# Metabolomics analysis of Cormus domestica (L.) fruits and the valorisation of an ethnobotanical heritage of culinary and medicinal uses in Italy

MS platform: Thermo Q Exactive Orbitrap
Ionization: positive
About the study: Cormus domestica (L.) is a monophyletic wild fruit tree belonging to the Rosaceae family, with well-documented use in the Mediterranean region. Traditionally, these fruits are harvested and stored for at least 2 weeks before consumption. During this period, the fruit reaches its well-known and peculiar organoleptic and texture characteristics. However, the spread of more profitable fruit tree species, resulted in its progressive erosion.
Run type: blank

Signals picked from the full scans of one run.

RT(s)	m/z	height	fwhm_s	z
718	136.000	3.9e5	7	-
718	138.066	3.8e5	19	-
718	284.910	3.4e5	3	-
718	162.958	3.2e5	5	-
718	149.972	3.1e5	2	-
718	801.693	3.0e5	2	-
718	162.991	1.2e6	6	-
718	387.056	8.7e5	107	-
718	453.370	5.1e5	1	-
718	140.961	4.8e5	134	-
718	159.016	4.6e5	17	-
718	772.650	4.2e5	6	-
718	395.303	3.9e5	6	-
718	241.068	3.7e5	2	-
718	173.036	3.7e5	6	-
718	440.869	3.3e5	3	-
718	437.345	3.0e5	2	-
718	106.040	4.2e5	36	-
718	120.020	3.2e5	1	-
719	295.151	3.9e5	6	-
719	314.931	3.4e5	3	-
719	413.323	3.5e5	15	-
719	289.177	3.5e5	4	-
720	939.688	1.0e6	3	-
720	210.905	3.7e5	3	-
720	178.984	3.1e5	6	-
720	959.657	1.2e6	3	1
720	334.208	8.4e5	2	-
720	207.029	6.6e5	2	-
720	255.149	3.7e5	14	-
720	225.039	1.6e6	3	-
720	705.356	1.6e6	2	1
720	663.377	1.1e6	2	-
720	325.203	9.5e5	3	-
720	634.503	7.9e5	3	-
720	699.338	7.1e5	2	-
720	435.273	6.5e5	2	-
720	142.344	6.0e5	2	-
720	847.532	5.1e5	3	-
720	194.980	4.0e5	2	-
720	647.324	3.5e5	1	-
720	676.551	3.4e5	1	-
720	305.138	2.0e6	2	-
720	341.216	1.6e6	2	2
720	631.351	1.6e6	2	1
720	337.164	1.5e6	2	1
720	193.013	1.1e6	2	-
720	773.343	8.3e5	2	-
720	647.400	6.8e5	2	-
720	655.318	6.6e5	2	-
720	345.716	6.6e5	2	-
720	165.018	5.5e5	2	-
720	841.330	4.0e5	1	-
720	523.600	3.7e5	2	-
721	683.600	7.4e5	25	1
721	578.441	6.9e5	2	-
721	193.996	4.2e5	4	-
721	1043.788	1.8e6	2	1
721	475.414	1.2e6	2	-
721	140.996	4.3e5	32	-
721	98.961	3.9e5	11	-
721	389.397	2.9e5	2	-
721	94.065	2.9e5	3	-
722	520.472	1.6e6	3	1
722	565.383	6.3e5	2	-
722	692.479	4.4e5	2	-
722	173.022	2.9e5	3	-
722	708.511	2.3e6	2	1
722	736.542	1.7e6	3	1
722	680.480	5.8e5	2	-
722	302.245	6.5e5	63	-
722	228.232	6.1e5	27	-
723	743.677	4.0e5	8	-
723	361.234	3.7e5	10	-
723	517.370	3.5e5	2	-
723	622.842	3.2e5	3	-
723	178.984	3.1e5	2	-
723	575.412	3.0e5	3	-
723	179.104	3.6e5	3	-
723	180.909	3.2e5	2	-
723	501.375	3.2e5	5	-
723	240.902	4.1e5	5	-
723	116.070	3.7e5	17	-
724	227.969	3.8e5	23	-
724	162.950	3.1e5	5	-
724	162.991	1.2e6	5	-
724	204.141	4.0e5	3	-
724	78.396	3.8e5	9	-
724	349.235	3.1e5	2	-
724	123.091	3.7e5	3	-
724	187.133	3.6e5	3	-
725	317.114	3.9e5	5	-
725	832.820	3.4e5	2	-
725	125.107	3.2e5	3	-
725	74.097	3.0e5	3	-
725	771.646	1.4e6	10	-
725	138.055	3.8e5	6	-
725	78.397	3.8e5	10	-
725	227.175	3.8e5	5	-
725	149.023	1.6e6	11	-
725	265.179	5.1e5	56	-
725	881.755	4.3e5	2	-
725	409.271	3.9e5	3	-
725	113.107	3.9e5	7	-
725	379.245	3.6e5	3	-
725	201.148	3.2e5	5	-
726	284.295	4.8e5	5	-
726	554.854	4.5e5	18	-
726	72.081	3.7e5	4	-
726	217.047	3.6e5	10	-
726	185.031	3.4e5	3	-
726	838.837	3.2e5	2	-
726	395.303	3.0e5	2	-
726	388.342	4.7e5	3	-
726	87.083	3.8e5	5	-
726	195.087	3.7e5	5	-
726	158.096	3.5e5	3	-
726	452.858	3.4e5	3	-
726	772.650	8.1e5	9	-
726	116.990	5.2e5	2	-
726	133.039	4.2e5	2	-
726	155.107	3.2e5	3	-
726	477.427	6.5e5	2	-
726	659.521	6.3e5	3	-
726	308.868	3.2e5	2	-
727	257.266	3.5e5	2	-
727	206.987	3.4e5	4	-
727	116.070	3.1e5	2	-
727	131.001	3.6e5	6	-
727	161.986	3.5e5	6	-
727	100.075	3.4e5	4	-
727	337.198	3.1e5	4	-
727	609.557	3.7e5	7	-
727	123.091	3.6e5	4	-
728	116.990	6.4e5	3	-
728	133.040	4.9e5	3	-
728	211.130	4.0e5	2	-
728	622.842	3.2e5	3	-
728	372.881	3.3e5	2	-
728	228.955	3.6e5	8	-
728	321.240	3.5e5	8	-
729	369.297	3.7e5	7	-
729	262.916	2.8e5	3	-
729	442.300	4.0e5	16	-
729	164.946	3.6e5	2	-
729	262.992	3.2e5	4	-
729	162.991	1.3e6	4	-
729	74.097	3.8e5	2	-
729	225.145	3.7e5	9	-
729	295.151	3.6e5	5	-
729	116.070	3.5e5	3	-
730	150.008	4.7e5	9	-
730	195.087	4.1e5	7	-
730	76.047	5.3e5	112	-
730	120.019	3.8e5	10	-
730	158.087	3.7e5	3	-
730	161.986	3.4e5	2	-
730	106.964	3.2e5	6	-
730	293.208	3.2e5	3	-
730	149.972	3.0e5	2	-
730	367.245	2.9e5	2	-
731	758.221	8.8e5	2	1
731	133.972	4.4e5	9	-
731	118.086	4.1e5	26	-
731	155.107	4.1e5	6	-
731	381.297	3.7e5	10	-
731	138.989	3.7e5	3	-
731	198.127	5.0e5	58	-
731	205.086	4.8e5	12	-
731	72.081	4.0e5	3	-
731	149.023	1.8e6	8	-
731	388.341	5.2e5	1	-
731	202.180	4.3e5	15	-
731	98.960	4.1e5	17	-
731	141.091	3.9e5	15	-
731	187.133	3.5e5	5	-
732	420.884	4.5e5	21	-
732	142.084	3.9e5	4	-
732	162.991	1.3e6	1	-
732	210.905	4.1e5	2	-
732	384.871	4.0e5	4	-
732	241.104	3.3e5	6	-
732	569.453	9.3e5	3	1
732	150.008	4.3e5	4	-
732	193.131	3.8e5	13	-
732	162.958	3.5e5	7	-
733	225.109	1.9e6	125	-
733	120.959	4.0e5	14	-
733	137.057	3.9e5	6	-
733	361.235	3.7e5	3	-
733	239.125	1.6e6	129	-
733	167.067	5.5e5	9	-
733	285.167	4.9e5	117	-
733	217.047	3.9e5	8	-
733	828.712	2.9e5	2	-
733	213.146	1.9e6	122	-
733	452.858	3.4e5	4	-
734	162.991	1.3e6	3	-
734	123.091	3.6e5	3	-
734	136.969	3.5e5	5	-
734	308.868	3.5e5	7	-
734	138.989	4.1e5	8	-
734	193.995	3.9e5	15	-
734	284.910	3.3e5	3	-
734	517.371	3.2e5	2	-
734	75.100	1.3e6	123	-
734	494.565	4.7e5	36	-
734	74.097	4.0e5	2	-
734	87.082	3.8e5	4	-
735	273.167	5.5e5	112	-
735	360.323	6.7e5	49	-
735	369.297	3.9e5	4	-
735	178.984	3.2e5	4	-
735	149.006	1.0e6	11	-
735	185.042	5.1e5	83	-
735	221.938	4.5e5	49	-
735	267.120	4.1e5	20	-
735	227.175	3.8e5	3	-
735	295.151	3.7e5	6	-
736	136.073	7.9e5	119	-
736	269.136	5.3e5	59	-
736	116.070	3.7e5	4	-
736	159.967	3.6e5	4	-
736	770.850	5.9e5	60	-
736	214.917	3.2e5	6	-
736	94.065	3.2e5	3	-
736	759.646	8.2e5	11	-
736	125.096	4.9e5	16	-
736	205.086	4.5e5	3	-
736	155.107	3.8e5	2	-
736	204.141	3.6e5	10	-
736	252.960	3.2e5	9	-
736	337.198	3.1e5	3	-
737	100.075	4.0e5	12	-
737	437.345	3.9e5	2	-
737	161.986	3.8e5	5	-
737	495.380	8.9e5	3	-
737	413.322	3.6e5	18	-
737	72.081	3.4e5	3	-
737	204.941	2.9e5	3	-
738	701.630	4.5e5	2	-
738	388.342	4.0e5	3	-
738	172.094	3.6e5	6	-
738	879.739	3.4e5	4	-
738	116.990	5.8e5	9	-
738	111.020	5.8e5	21	-
738	140.996	4.1e5	12	-
738	133.040	5.4e5	7	-
738	304.933	5.0e5	29	-
738	349.234	4.6e5	4	-
738	321.240	4.0e5	9	-
738	172.036	3.9e5	3	-
738	442.845	3.8e5	7	-
738	109.101	3.6e5	8	-
738	297.167	3.5e5	13	-
738	257.135	3.0e5	2	-
738	832.820	4.0e5	4	-
738	760.649	4.0e5	7	-
738	88.953	3.6e5	9	-
738	187.057	3.5e5	5	-
739	240.902	4.6e5	29	-
739	622.842	4.0e5	5	-
739	131.001	3.4e5	5	-
739	828.712	3.5e5	4	-
739	162.958	3.3e5	3	-
740	169.980	3.8e5	2	-
740	369.297	3.6e5	8	-
740	176.922	8.1e5	84	-
740	227.969	4.2e5	16	-
740	179.104	3.7e5	4	-
740	838.837	4.3e5	14	-
740	178.984	3.7e5	6	-
740	193.131	3.6e5	4	-
740	193.008	3.0e5	4	-
741	167.067	5.1e5	9	-
741	132.102	4.1e5	83	-
741	284.910	3.7e5	3	-
741	187.093	3.2e5	2	-
741	181.083	1.2e6	127	-
741	259.094	5.8e5	60	-
741	516.849	4.8e5	24	-
741	197.128	4.2e5	5	-
741	361.234	3.8e5	18	-
741	311.182	3.6e5	6	-
741	241.104	3.5e5	4	-
741	337.271	3.4e5	4	-
741	271.151	3.2e5	3	-
741	229.141	7.8e5	115	-
741	308.868	4.4e5	9	-
741	228.955	4.3e5	12	-
741	131.001	4.1e5	2	-
741	158.087	3.9e5	13	-
741	155.067	3.5e5	4	-
741	123.050	3.4e5	3	-
742	239.161	1.8e6	127	-
742	197.114	8.4e5	71	-
742	153.052	6.3e5	97	-
742	283.151	3.8e5	12	-
742	125.096	3.6e5	10	-
742	162.991	1.4e6	28	-
742	295.188	1.1e6	123	-
742	83.010	6.0e5	112	-
742	442.300	4.9e5	33	-
742	255.149	4.7e5	33	-
742	452.858	3.9e5	18	-
742	123.091	3.9e5	19	-
742	384.871	3.8e5	2	-
742	274.906	3.4e5	4	-
742	293.208	3.3e5	5	-
742	152.008	2.9e5	3	-
742	267.156	5.2e5	116	-
742	158.096	4.8e5	29	-
742	159.016	4.8e5	35	-
742	139.036	4.2e5	5	-
742	381.297	3.5e5	5	-
742	74.097	3.5e5	11	-
743	193.995	4.4e5	6	-
743	128.143	1.0e6	122	-
743	571.542	8.7e5	7	-
743	639.495	4.7e5	4	-
743	171.074	4.6e5	40	-
743	155.107	3.9e5	3	-
743	72.081	3.9e5	5	-
743	169.980	3.3e5	5	-
743	284.910	3.3e5	2	-
743	172.094	2.9e5	3	-
743	116.990	5.3e5	6	-
743	128.068	3.9e5	6	-
743	100.075	3.5e5	2	-
744	103.131	1.4e6	132	-
744	205.086	4.5e5	8	-
744	388.342	4.1e5	3	-
744	187.133	3.7e5	3	-
744	295.151	3.3e5	4	-
744	125.107	2.9e5	2	-
744	838.837	3.9e5	10	-
744	217.047	3.8e5	8	-
744	905.756	2.9e5	3	-
745	90.091	4.0e5	26	-
745	372.318	3.4e5	6	-
745	206.987	3.3e5	2	-
745	321.240	3.6e5	3	-
745	87.083	3.3e5	2	-
746	87.082	5.7e5	7	-
746	297.196	1.5e6	123	-
746	801.693	4.1e5	13	-
746	267.120	3.8e5	3	-
746	108.081	9.4e5	127	-
746	140.068	4.7e5	27	-
746	473.344	3.7e5	8	-
747	223.130	5.5e5	60	-
747	253.104	4.5e5	57	-
747	136.969	3.8e5	6	-
747	379.245	3.5e5	5	-
747	214.917	3.4e5	4	-
747	284.295	4.8e5	13	-
747	195.087	4.1e5	2	-
747	157.002	3.8e5	6	-
747	194.115	3.5e5	9	-
747	301.075	7.7e5	62	-
747	827.709	6.5e5	58	-
747	255.120	5.1e5	60	-
747	799.670	4.7e5	14	-
747	136.000	4.1e5	12	-
747	128.068	3.6e5	3	-
747	315.177	3.1e5	5	-
748	245.114	8.6e5	121	-
748	349.183	5.5e5	112	-
748	297.240	4.3e5	41	-
748	597.557	4.3e5	6	-
748	813.635	3.6e5	8	-
748	187.057	3.5e5	2	-
748	242.284	1.8e6	121	-
748	216.922	1.7e6	109	-
748	238.907	1.0e6	104	-
748	165.088	5.2e5	65	-
748	331.216	4.7e5	58	-
748	274.906	4.6e5	8	-
748	832.820	4.1e5	3	-
748	381.297	3.7e5	2	-
748	180.033	3.7e5	2	-
748	123.050	3.6e5	3	-
749	171.062	6.1e5	111	-
749	135.992	3.4e5	4	-
749	153.070	3.2e5	6	-
750	149.007	1.3e6	28	-
750	116.982	6.6e5	15	-
750	173.022	4.7e5	10	-
750	111.020	4.6e5	5	-
750	140.961	4.6e5	18	-
750	554.462	4.7e5	3	-
750	381.261	4.1e5	6	-
750	243.287	3.0e5	3	-
750	284.910	2.8e5	2	-
750	139.036	5.0e5	7	-
750	167.067	5.0e5	4	-
750	152.008	3.8e5	3	-
750	121.982	3.6e5	8	-
750	180.909	3.1e5	2	-
750	169.083	6.2e5	84	-
